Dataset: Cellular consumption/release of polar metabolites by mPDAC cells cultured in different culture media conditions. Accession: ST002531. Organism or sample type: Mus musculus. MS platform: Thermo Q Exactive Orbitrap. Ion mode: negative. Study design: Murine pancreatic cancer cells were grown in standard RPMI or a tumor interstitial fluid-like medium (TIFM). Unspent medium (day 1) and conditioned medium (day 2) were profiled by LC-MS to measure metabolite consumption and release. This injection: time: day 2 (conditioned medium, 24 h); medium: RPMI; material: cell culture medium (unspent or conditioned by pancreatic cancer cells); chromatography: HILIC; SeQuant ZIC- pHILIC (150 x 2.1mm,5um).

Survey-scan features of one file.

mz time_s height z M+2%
184.705 129 5.3e4 - -
499.359 130 1.8e5 - -
499.296 130 1.3e5 - -
117.020 130 9.9e4 - -
171.140 131 1.8e5 - -
423.988 131 1.5e5 - -
708.598 131 6.0e4 - -
94.774 131 4.7e4 - -
165.042 132 8.8e4 - -
464.191 132 6.2e4 - -
482.298 132 5.0e4 - -
96.986 132 4.8e4 - -
93.007 132 2.6e4 - -
219.068 133 2.0e5 - -
424.000 133 1.1e5 - -
752.645 133 7.3e4 - -
115.971 133 6.8e4 - -
74.212 133 6.3e4 - -
116.080 133 5.5e4 - -
798.589 133 5.1e4 - -
86.021 133 3.7e4 - -
80.012 134 1.3e5 - -
479.289 134 7.2e4 - -
98.811 134 6.4e4 - -
201.024 134 6.1e4 - -
124.002 134 5.2e4 - -
329.088 134 4.4e4 - -
85.219 134 3.9e4 - -
85.251 134 3.1e4 - -
183.969 136 8.4e4 - -
638.015 136 8.0e4 - -
340.993 136 5.3e4 - -
232.613 136 4.3e4 - -
115.004 136 3.6e4 - -
450.262 136 3.4e4 - -
511.224 137 1.1e5 - -
556.331 137 9.5e4 - -
105.001 137 9.2e4 - -
188.419 137 4.4e4 - -
113.000 137 3.4e4 - -
